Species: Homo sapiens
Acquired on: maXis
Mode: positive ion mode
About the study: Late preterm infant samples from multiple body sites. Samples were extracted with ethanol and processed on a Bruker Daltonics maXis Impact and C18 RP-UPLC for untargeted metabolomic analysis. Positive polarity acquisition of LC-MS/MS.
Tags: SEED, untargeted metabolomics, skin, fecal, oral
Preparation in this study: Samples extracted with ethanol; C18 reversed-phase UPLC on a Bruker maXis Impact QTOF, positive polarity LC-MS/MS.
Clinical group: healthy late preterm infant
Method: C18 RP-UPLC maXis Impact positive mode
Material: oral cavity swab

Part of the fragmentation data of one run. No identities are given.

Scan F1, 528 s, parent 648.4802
<masses>87.0460 97.0657 99.0811 108.0868 115.0753 117.0925 149.0609 157.1240 159.1369 175.1345 176.1361 184.0740 233.1764 234.1880 267.0169 337.1079 338.1107 645.4950 646.3946 646.4407 646.4863</masses>
<heights>6 2 5 8 4 19 2 3 2 12 2 4 5 2 2 100 9 10 2 2 3</heights>

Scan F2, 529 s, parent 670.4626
<masses>81.0326 99.0813 117.0911 149.0597 157.1076 175.1359 186.1256 233.1790 313.2033 325.2016 331.2140 365.1359 389.2547 390.2553 407.2121 447.2997 448.2997 505.3350 506.3397 563.3848 564.3824 603.4159 621.4207 622.4229 667.4581 667.5140 668.4559 670.4614</masses>
<heights>1 2 4 2 2 4 2 2 1 2 1 2 3 1 1 3 1 2 1 2 1 1 3 1 1 2 1 100</heights>

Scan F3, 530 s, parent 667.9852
<masses>99.0817 115.0759 117.0926 157.1052 157.1251 175.1335 186.1279 215.1495 233.1779 291.2195 313.2011 325.2002 365.1381 366.1429 389.2567 407.2088 447.2959 487.3289 503.3262 505.3399 506.3409 563.3808 564.3915 621.4219 664.4766 665.4321 665.4720 666.4523</masses>
<heights>19 19 100 27 22 78 27 15 42 16 34 14 35 12 62 20 47 14 12 33 16 33 14 47 17 18 20 17</heights>

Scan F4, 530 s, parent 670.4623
<masses>81.0320 117.0931 149.0598 157.1064 157.1250 175.1353 186.1251 255.1586 278.9931 313.2022 325.2043 331.2120 365.1367 371.2412 389.2564 390.2553 407.2099 408.2104 447.2965 448.3019 505.3415 506.3417 563.3808 617.3118 621.4263 667.4327 667.5148 670.4637</masses>
<heights>1 5 2 1 1 2 1 1 3 3 1 2 2 1 3 1 8 1 5 1 4 1 2 3 3 1 1 100</heights>

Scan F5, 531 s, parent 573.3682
<masses>139.0412 165.0213 167.0362 171.0305 183.0319 190.9988 193.0133 209.0094 210.0157 211.0260 227.0248 227.0918 229.0358 237.0063 239.0209 240.0217 243.0165 255.0170 257.0320 258.0362 259.0382 261.1080 265.0732 275.0431 313.0932 337.1089 365.1357 571.3899</masses>
<heights>4 12 6 7 12 5 3 19 2 17 2 1 3 14 15 1 3 10 100 11 2 3 2 2 4 4 3 2</heights>

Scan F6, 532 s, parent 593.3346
<masses>91.0584 133.0856 199.1339 211.0282 257.0327 258.0359 389.1287 391.2144 407.1366 411.3653 425.1513 437.2223 463.2025 481.2104 482.2047 493.2837 519.2627 520.2556 537.1905 537.2731 538.2772 539.2853 590.4059 590.9054 591.3929 593.3361</masses>
<heights>1 2 3 2 7 2 2 5 1 3 2 2 4 6 1 2 3 1 1 19 10 2 5 3 47 100</heights>

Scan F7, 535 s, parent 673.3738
<masses>149.0601 223.0648 277.0715 279.1273 305.0677 323.0770 324.0797 337.1039 365.1342 379.1400 407.2082 408.2137 435.2016 453.2174 460.3290 509.2764 617.3096 669.4590 669.8438 669.9554 670.2751 670.4621 670.5458 670.7197 670.9652 671.4655 671.5604 673.3751</masses>
<heights>4 2 4 2 5 7 2 2 2 4 13 2 2 1 3 1 2 5 3 48 2 100 3 1 73 27 1 19</heights>

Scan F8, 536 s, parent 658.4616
<masses>97.0646 115.0756 117.0921 157.1234 175.1321 189.1132 213.1116 227.1286 231.1591 249.0743 277.0753 279.1257 295.0848 305.0674 311.1877 323.0773 329.1960 379.1385 383.2075 387.2391 401.2236 435.2015 445.2853 469.3563 483.3677 503.3180 505.3383 655.4413</masses>
<heights>12 100 14 16 12 14 14 23 11 11 26 12 11 43 15 31 14 13 12 21 13 10 17 10 14 13 11 12</heights>

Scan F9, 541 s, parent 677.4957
<masses>59.0535 79.0663 87.0440 97.0656 99.0805 108.0860 115.0752 117.0907 137.1062 157.1223 158.1272 166.1273 175.1333 176.1380 215.1665 233.1774 243.0999 251.1903 291.2175 337.1042 338.1079 365.1371 366.1407 367.1450 367.2683 623.3386 674.4904 675.4634</masses>
<heights>2 4 15 2 11 18 8 34 6 11 2 3 20 4 2 6 3 2 2 43 7 100 16 3 2 2 4 5</heights>

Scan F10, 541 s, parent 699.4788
<masses>87.0457 99.0804 117.0924 157.1023 157.1234 175.1327 184.0728 186.1244 215.1442 233.1761 311.2940 313.1997 331.2132 389.2530 390.2476 429.2795 447.2948 505.3352 506.3409 563.3771 564.3820 621.4190 622.4218 679.4601 680.4680 696.4714 697.4622 699.4781</masses>
<heights>1 1 5 1 1 4 2 2 1 3 1 2 3 3 1 1 4 5 1 3 1 3 1 1 1 2 1 100</heights>

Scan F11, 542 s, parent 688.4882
<masses>81.0306 87.0446 99.0817 108.0873 115.0756 117.0915 157.1055 157.1227 175.1332 186.1246 233.1755 255.1575 313.1973 331.2097 371.2399 389.2510 447.2924 448.2961 487.3263 503.3142 505.3350 506.3368 563.3763 564.3811 621.4205 622.4262 679.4619 680.4600</masses>
<heights>15 11 24 20 29 100 17 36 72 19 48 11 30 33 15 64 64 14 11 11 60 20 45 15 40 17 42 10</heights>

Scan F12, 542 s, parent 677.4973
<masses>59.0511 79.0658 87.0451 99.0814 108.0863 115.0755 116.0800 117.0911 137.1077 157.1230 158.1266 166.1285 175.1327 176.1375 233.1743 251.1862 291.2030 309.2307 337.1052 338.1073 349.2625 365.1364 366.1418 367.2691 425.3092 621.3287 675.3666 675.4473</masses>
<heights>2 4 17 9 20 16 2 37 11 16 3 7 27 3 13 3 2 4 42 5 2 100 17 3 3 2 3 3</heights>

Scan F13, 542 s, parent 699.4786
<masses>81.0316 99.0816 115.0762 117.0910 157.1047 175.1327 184.0739 186.1246 233.1747 255.1624 313.1994 331.2089 371.2441 389.2528 390.2507 447.2943 448.2988 505.3349 506.3371 563.3765 564.3829 621.4184 622.4223 679.4583 680.4650 696.4666 697.4783 699.4788</masses>
<heights>1 1 1 5 2 4 2 2 3 1 2 1 1 4 1 4 1 5 1 4 1 2 1 2 1 2 1 100</heights>

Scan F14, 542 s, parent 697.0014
<masses>99.0809 115.0745 117.0910 157.1027 157.1193 175.1326 186.1243 215.1453 233.1748 291.2192 313.1982 331.2072 371.2385 389.2496 390.2598 447.2922 448.2948 505.3370 506.3339 545.3707 563.3752 564.3782 621.4178 679.4614 680.4634 693.4507 694.4597 695.4706</masses>
<heights>28 22 100 24 21 98 28 12 50 26 29 25 13 69 19 72 20 73 12 12 55 16 41 30 14 44 55 75</heights>

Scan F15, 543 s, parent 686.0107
<masses>87.0451 99.0802 108.0864 115.0751 117.0910 137.1078 157.1051 157.1230 175.1331 186.1256 233.1763 255.1575 291.2161 313.1989 331.2098 389.2523 390.2557 447.2941 448.3018 487.3277 505.3351 506.3409 561.3551 563.3763 564.3851 621.4201 679.4590 680.4632</masses>
<heights>21 24 23 40 100 18 27 36 77 16 49 14 13 28 25 71 13 61 14 10 62 13 12 59 13 55 33 16</heights>

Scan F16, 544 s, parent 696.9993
<masses>99.0793 115.0746 117.0911 157.1035 175.1331 186.1240 215.1465 233.1765 291.2204 313.2006 331.2100 371.2414 387.2380 389.2529 390.2538 447.2932 448.3010 505.3396 506.3405 561.3569 563.3751 564.3823 621.4178 622.4244 679.4631 693.4561 694.4561 695.4703</masses>
<heights>17 38 100 47 91 39 24 39 17 29 24 20 16 80 16 82 14 98 23 17 56 21 33 14 50 67 59 34</heights>

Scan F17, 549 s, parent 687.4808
<masses>81.0318 99.0799 115.0757 116.0806 117.0917 118.0937 156.0955 157.1221 173.1162 175.1345 185.1169 233.1756 311.1835 329.1956 369.2251 387.2354 389.2498 445.2783 447.2934 503.3177 505.3322 561.3584 563.3739 619.4040 677.4406 684.4573 684.9547 685.4642</masses>
<heights>11 10 100 11 36 8 11 13 17 19 13 15 20 16 13 39 11 26 19 18 11 15 13 9 8 65 50 31</heights>

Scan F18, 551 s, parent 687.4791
<masses>115.0761 117.0919 156.0959 157.1219 173.1172 175.1319 185.1140 233.1762 295.0112 311.1789 329.1975 331.2083 387.2339 389.2516 445.2767 447.2911 503.3200 505.3287 561.3748 661.4523 661.9650 679.4674 684.4553 684.7260 684.8882 684.9570 685.4589 685.9601</masses>
<heights>11 3 2 2 3 4 2 3 2 4 3 2 6 3 5 3 5 3 2 4 2 2 100 2 2 60 34 11</heights>

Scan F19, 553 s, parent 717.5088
<masses>99.0810 108.0868 115.0753 117.0913 118.0953 157.1063 157.1213 175.1332 186.1245 233.1737 255.1589 291.2180 313.1991 331.2121 371.2412 389.2517 390.2520 447.2941 448.2972 503.3174 505.3347 506.3404 563.3773 564.3803 621.4182 622.4158 679.4625 680.4675</masses>
<heights>20 24 23 100 12 18 27 84 24 53 15 11 25 23 12 73 12 80 21 13 60 16 55 18 46 11 41 13</heights>

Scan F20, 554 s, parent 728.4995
<masses>99.0811 117.0916 157.1030 157.1227 175.1331 186.1243 233.1754 313.1984 331.2097 371.2399 389.2510 429.2832 447.2935 448.2953 505.3356 506.3383 563.3771 564.3784 621.4163 679.4609 724.9713 725.3970 725.4832 725.8356 725.9802 726.1683 726.4960 728.4995</masses>
<heights>1 5 2 1 5 2 2 1 2 1 5 1 5 1 5 1 4 2 3 3 3 3 3 3 1 2 2 100</heights>

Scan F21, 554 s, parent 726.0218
<masses>87.0428 99.0806 115.0754 117.0908 157.1220 175.1327 186.1257 215.1466 233.1743 291.2170 313.1994 331.2114 371.2420 389.2500 390.2542 447.2942 448.2970 505.3369 506.3378 563.3770 564.3756 621.4166 622.4224 667.3282 679.4628 723.3936 724.3982 724.4710</masses>
<heights>6 10 11 41 21 34 19 10 21 7 10 13 7 25 7 40 8 30 12 24 11 21 7 18 19 100 45 44</heights>

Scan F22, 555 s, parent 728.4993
<masses>99.0811 115.0760 117.0907 157.1044 175.1331 186.1233 233.1751 313.1983 331.2098 337.1060 371.2413 389.2523 447.2933 448.2972 505.3354 506.3432 563.3772 564.3821 621.4186 622.4191 679.4605 724.9747 725.3987 725.4917 725.8333 726.1735 726.5032 728.4998</masses>
<heights>1 1 5 2 3 3 2 1 2 2 1 5 5 1 5 1 4 1 3 1 3 2 1 2 2 1 1 100</heights>

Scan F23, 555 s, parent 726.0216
<masses>99.0811 115.0757 117.0908 157.1051 157.1222 175.1332 186.1241 233.1749 313.1990 331.2099 337.1023 371.2388 389.2497 390.2556 447.2934 448.2982 505.3339 506.3354 563.3764 564.3807 621.4193 622.4238 667.3322 679.4638 680.4642 723.3946 724.3983 724.4703</masses>
<heights>12 22 49 17 17 47 31 30 15 15 15 11 40 9 56 15 41 11 32 13 29 9 19 23 12 100 51 39</heights>

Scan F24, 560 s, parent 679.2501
<masses>101.0603 243.1041 337.1048 338.1082 339.1121 365.0577 365.1359 366.1403 367.1405 677.3903 677.4755</masses>
<heights>3 1 45 10 1 1 100 24 3 1 3</heights>

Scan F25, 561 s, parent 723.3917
<masses>99.0808 115.0769 117.0914 157.1207 175.1320 186.1248 233.1752 313.2002 337.1064 389.2499 447.2937 467.3082 496.3277 503.3136 505.3378 555.2065 563.3785 593.2568 611.2672 612.2673 621.3239 621.4200 667.3301 668.3380 679.4625 721.4095 721.4981 723.3927</masses>
<heights>3 4 7 2 4 2 2 2 2 4 5 2 2 2 4 2 3 2 8 3 3 4 21 7 3 9 2 100</heights>

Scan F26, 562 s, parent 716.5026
<masses>99.0811 115.0757 117.0912 157.1059 157.1241 173.1179 175.1334 233.1747 311.1851 337.1015 387.2343 389.2507 423.1994 445.2784 447.2913 467.3069 496.3295 503.3202 505.3363 561.3679 563.3781 621.4164 679.4616 690.9752 713.4755 713.9794 714.4809 714.9812</masses>
<heights>4 23 11 3 4 3 10 3 4 3 6 5 3 5 7 4 3 4 5 3 5 5 3 3 100 79 37 15</heights>

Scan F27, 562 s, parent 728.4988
<masses>99.0813 115.0756 117.0912 156.0941 175.1347 184.0718 185.1204 233.1733 331.2119 337.1073 389.2489 445.2740 447.2886 503.3178 505.3372 563.3859 621.4161 622.4202 679.4613 725.3996 725.5001 725.8334 726.1670 726.3721 726.4938 726.8373 726.9818 728.4974</masses>
<heights>3 7 4 2 4 2 2 3 3 3 3 2 3 2 6 3 4 2 3 10 35 39 20 2 23 4 8 100</heights>

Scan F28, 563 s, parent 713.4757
<masses>87.0447 99.0806 108.0862 115.0757 117.0905 137.1070 157.1038 157.1221 166.1290 175.1323 186.1259 203.1273 233.1720 380.2434 389.2527 417.2491 447.2914 475.2899 505.3348 563.3766 621.4188 679.4601 690.4718 690.9814 710.4171 711.4246 711.5334 713.4753</masses>
<heights>8 4 3 7 7 3 2 3 3 7 2 2 3 2 3 2 5 2 5 6 5 3 3 2 6 2 2 100</heights>

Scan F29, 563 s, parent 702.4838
<masses>87.0443 88.0482 99.0814 108.0859 115.0750 117.0915 157.1215 175.1333 184.0737 200.1218 203.1287 233.1731 239.0916 261.1711 319.2104 339.2872 341.1914 359.2028 365.1366 367.1373 417.2448 423.2023 475.2885 515.3170 533.3318 534.3303 679.4583 699.4727</masses>
<heights>100 10 24 15 19 58 29 40 98 12 20 23 19 9 14 14 14 26 89 10 42 29 33 10 20 13 10 16</heights>

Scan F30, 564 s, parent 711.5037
<masses>87.0446 99.0808 108.0863 115.0759 117.0912 137.1077 157.1235 175.1326 200.1219 203.1272 233.1757 337.1090 365.1354 366.1397 367.1426 389.2518 417.2462 447.2929 475.2868 505.3334 563.3775 564.3765 621.4199 679.4620 690.4781 708.4028 709.4174 709.9655</masses>
<heights>62 28 42 35 67 17 45 57 28 20 40 24 78 100 18 24 13 33 15 31 28 14 26 38 35 35 99 29</heights>

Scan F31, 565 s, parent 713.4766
<masses>87.0444 99.0801 108.0857 115.0758 117.0910 137.1074 157.1224 166.1269 175.1332 186.1238 233.1736 291.2159 331.2078 389.2502 417.2480 429.2814 447.2925 487.3293 505.3357 563.3766 621.4178 672.0187 679.4581 680.4626 690.4736 710.4202 711.4216 713.4764</masses>
<heights>7 3 5 6 6 2 4 3 6 3 3 3 3 4 3 2 6 2 7 5 6 3 6 2 3 13 4 100</heights>

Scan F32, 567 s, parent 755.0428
<masses>99.0806 115.0754 117.0912 157.1045 157.1216 175.1335 184.0736 186.1254 215.1452 233.1751 291.2175 313.1989 331.2103 371.2410 389.2507 447.2928 448.2952 503.3190 505.3349 506.3410 563.3770 564.3806 621.4189 622.4244 679.4610 680.4653 737.5034 738.5021</masses>
<heights>25 36 100 36 43 91 35 65 20 47 17 27 37 23 82 98 27 17 85 30 88 29 84 26 69 25 49 19</heights>

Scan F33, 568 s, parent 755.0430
<masses>99.0810 115.0757 117.0912 157.1046 157.1221 175.1336 184.0739 186.1249 215.1449 233.1747 313.2006 331.2075 371.2412 387.2360 389.2521 447.2931 448.2979 503.3188 505.3357 506.3384 563.3777 564.3803 621.4196 622.4242 679.4630 680.4654 737.5034 738.5078</masses>
<heights>22 39 94 38 36 74 30 47 21 51 27 31 18 14 72 100 27 15 93 25 74 22 76 25 60 22 43 22</heights>

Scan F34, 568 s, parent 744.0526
<masses>99.0804 108.0858 115.0755 117.0914 157.1044 157.1230 175.1333 186.1249 233.1756 291.2173 313.1990 331.2099 387.2360 389.2513 445.2780 447.2935 448.2968 503.3173 505.3360 506.3375 561.3622 563.3746 564.3765 619.4020 621.4191 622.4211 679.4612 737.5042</masses>
<heights>26 21 48 100 30 38 69 25 46 15 21 31 15 61 16 81 16 19 70 17 16 65 19 14 48 16 38 33</heights>

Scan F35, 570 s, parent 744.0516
<masses>87.0447 99.0811 108.0859 115.0756 117.0913 157.1055 157.1223 175.1325 186.1240 233.1742 313.1972 331.2081 371.2404 387.2344 389.2515 390.2560 445.2775 447.2935 503.3202 505.3344 506.3411 561.3603 563.3757 564.3819 621.4183 679.4589 737.5021 742.4964</masses>
<heights>19 30 19 88 100 21 29 69 15 40 23 24 16 37 62 16 38 78 28 71 19 17 52 17 56 41 35 37</heights>

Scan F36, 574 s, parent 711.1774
<masses>87.0450 99.0805 101.0611 108.0864 115.0750 117.0911 137.1067 157.1223 166.1265 175.1322 186.1240 195.1512 233.1756 262.2521 291.2213 337.1030 365.1365 366.1386 367.1396 389.2520 447.2906 505.3376 563.3788 621.4153 679.4620 692.6541 709.4202 709.4689</masses>
<heights>11 16 11 44 21 51 21 15 8 31 10 7 18 8 9 15 100 84 14 11 16 11 10 9 10 10 11 11</heights>

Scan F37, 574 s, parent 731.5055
<masses>87.0447 99.0812 115.0758 117.0905 157.1227 175.1323 184.0714 200.1209 203.1286 233.1744 261.1696 319.2140 341.1919 359.2061 389.2509 417.2476 418.2505 447.2906 475.2865 476.2912 533.3318 563.3800 591.3699 649.4139 679.4606 728.4966 728.9996 729.5270</masses>
<heights>100 18 30 39 36 31 19 23 27 16 14 16 14 15 11 34 15 12 35 12 25 12 22 12 12 20 15 11</heights>

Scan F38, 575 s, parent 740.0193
<masses>87.0446 99.0805 115.0750 117.0908 145.0863 157.1222 175.1321 200.1203 203.1291 229.1416 233.1738 261.1732 341.1934 359.2076 389.2535 417.2478 447.2907 475.2903 505.3406 533.3275 563.3732 621.4174 679.4608 680.4672 719.4915 719.9980 737.5034 738.4977</masses>
<heights>100 38 40 43 18 29 33 17 41 27 21 33 15 20 17 38 21 21 23 19 24 27 34 20 39 26 50 19</heights>

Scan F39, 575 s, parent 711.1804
<masses>87.0447 99.0809 101.0609 108.0863 115.0756 117.0909 137.1070 157.1068 157.1229 166.1286 175.1336 186.1232 233.1743 291.2170 337.1077 365.1371 366.1411 367.1406 389.2535 447.2955 505.3342 563.3796 621.4186 679.4620 707.4873 708.1714 708.4964 709.5027</masses>
<heights>12 16 8 33 11 38 16 8 19 14 26 8 23 7 11 100 80 18 10 11 13 8 12 11 7 6 8 7</heights>

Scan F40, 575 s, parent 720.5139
<masses>87.0447 99.0806 108.0861 115.0748 117.0911 157.1034 157.1225 175.1341 233.1740 351.2270 380.2474 380.7495 389.2483 409.2673 409.7705 438.2888 438.7906 447.2921 467.3112 467.8130 496.3321 496.8301 505.3369 525.3519 554.3702 563.3732 583.3947 621.4200</masses>
<heights>62 43 37 47 89 43 47 86 40 42 47 34 59 91 45 72 41 82 100 42 50 56 64 61 40 43 33 35</heights>

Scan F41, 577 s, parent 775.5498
<masses>99.0810 108.0855 115.0757 117.0914 157.1049 157.1228 175.1331 184.0736 186.1247 233.1748 291.2181 313.1985 331.2094 389.2528 390.2514 447.2920 448.2963 505.3344 506.3376 561.3605 563.3760 564.3840 621.4188 622.4210 679.4600 680.4622 737.5046 738.5120</masses>
<heights>26 22 27 100 35 46 97 18 34 64 16 25 32 68 15 77 29 77 18 18 64 25 59 29 52 24 39 19</heights>

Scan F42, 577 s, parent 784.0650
<masses>99.0812 108.0863 115.0756 117.0913 157.1040 157.1219 175.1331 184.0732 186.1251 215.1458 233.1753 313.1994 331.2097 371.2408 389.2505 390.2555 447.2932 448.2984 505.3339 506.3385 563.3785 564.3791 621.4207 622.4230 679.4602 680.4617 737.5016 780.4614</masses>
<heights>18 16 20 73 22 30 70 100 37 20 43 22 21 17 57 16 70 14 50 15 58 19 54 14 42 15 28 15</heights>

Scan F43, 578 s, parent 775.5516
<masses>87.0446 99.0810 108.0860 115.0759 117.0911 137.1070 157.1041 157.1223 175.1330 186.1250 233.1750 291.2162 313.1988 331.2084 389.2519 390.2557 445.2780 447.2930 448.2955 505.3341 506.3373 563.3757 564.3796 621.4193 622.4230 679.4601 680.4645 737.5011</masses>
<heights>13 24 16 33 100 14 24 36 89 25 48 15 25 30 62 14 15 87 18 67 18 60 17 51 19 43 15 38</heights>

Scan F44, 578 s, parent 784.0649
<masses>99.0809 115.0760 117.0911 157.1040 157.1215 175.1331 184.0735 186.1241 215.1456 233.1751 244.1674 291.2171 313.1987 331.2121 371.2401 389.2512 447.2933 448.2950 505.3337 506.3390 563.3770 564.3805 621.4199 622.4218 679.4609 680.4657 737.5013 738.5048</masses>
<heights>24 31 100 36 29 94 75 57 18 47 21 22 24 26 17 78 97 23 90 21 88 30 69 29 75 24 49 20</heights>

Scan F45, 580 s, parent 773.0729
<masses>87.0445 99.0812 108.0860 115.0757 117.0911 157.1040 157.1229 175.1331 186.1246 233.1750 291.2183 313.1981 331.2094 389.2522 390.2550 445.2785 447.2926 448.2962 503.3214 505.3345 506.3398 561.3615 563.3762 564.3806 621.4180 622.4235 679.4614 737.5031</masses>
<heights>19 35 20 56 100 30 41 84 30 47 16 26 26 68 17 21 91 17 18 81 17 21 62 18 60 20 49 40</heights>

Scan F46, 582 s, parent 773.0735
<masses>99.0801 108.0859 115.0758 117.0910 157.1047 157.1231 175.1329 186.1240 233.1759 313.1989 331.2095 371.2404 387.2351 389.2522 445.2771 447.2934 503.3212 505.3337 506.3380 561.3629 563.3760 564.3796 621.4169 622.4235 679.4607 680.4668 737.5052 771.5194</masses>
<heights>34 21 81 99 30 46 85 32 44 25 33 18 29 74 35 100 26 75 21 23 67 17 66 22 53 18 48 64</heights>

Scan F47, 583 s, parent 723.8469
<masses>99.0802 115.0755 117.0911 157.1228 175.1320 186.1261 233.1764 371.2436 389.2497 409.2657 409.7665 438.2897 438.7904 447.2950 448.2991 467.3129 496.3319 496.8330 505.3374 525.3481 525.8533 563.3763 583.3941 612.4100 621.4167 679.4604 720.4913 721.5031</masses>
<heights>42 36 95 42 44 39 51 42 64 68 31 96 35 73 33 100 61 33 76 45 32 60 34 31 79 77 30 32</heights>

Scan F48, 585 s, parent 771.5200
<masses>87.0447 99.0804 115.0758 117.0906 157.1218 175.1333 200.1207 203.1291 233.1750 313.1963 331.2086 387.2316 389.2498 417.2417 445.2773 447.2931 448.2937 475.2855 503.3185 505.3357 561.3593 563.3772 619.3971 621.4192 679.4603 737.5057 738.5076 771.5185</masses>
<heights>8 4 12 10 6 8 2 3 4 3 3 3 6 3 5 8 3 3 3 9 4 8 3 7 8 5 3 100</heights>

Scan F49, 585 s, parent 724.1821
<masses>99.0803 115.0757 117.0916 157.1019 157.1242 175.1314 186.1244 244.1652 273.1863 313.2006 331.2080 351.2310 380.2451 389.2522 390.2556 409.2684 409.7705 438.2907 447.2924 467.3105 467.8099 496.3316 505.3362 525.3506 563.3753 583.3910 621.4190 679.4617</masses>
<heights>44 41 77 38 46 78 50 34 37 36 31 53 64 50 42 100 43 76 59 84 42 74 77 83 67 33 68 76</heights>

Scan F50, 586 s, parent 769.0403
<masses>87.0439 99.0804 101.0953 115.0756 117.0907 157.1236 175.1338 200.1227 203.1295 233.1765 261.1670 337.1077 359.2013 389.2516 417.2461 447.2940 475.2894 505.3389 533.3259 563.3802 591.3707 621.4199 679.4716 737.5065 738.5009 748.5185 749.0225 765.5034</masses>
<heights>100 33 13 56 51 60 42 25 26 31 13 19 15 18 30 26 29 22 29 39 14 31 18 24 15 20 20 13</heights>

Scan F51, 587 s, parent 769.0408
<masses>87.0443 88.0484 99.0803 115.0767 117.0909 157.1207 175.1337 200.1227 203.1273 233.1767 319.2112 337.1037 389.2510 417.2455 447.2945 475.2858 505.3327 533.3256 563.3787 621.4200 649.4144 679.4563 707.4512 737.5062 738.5035 748.5128 749.0181 765.5021</masses>
<heights>100 20 35 49 54 39 48 40 23 26 28 24 22 38 24 38 36 33 37 25 24 26 19 34 18 25 18 17</heights>
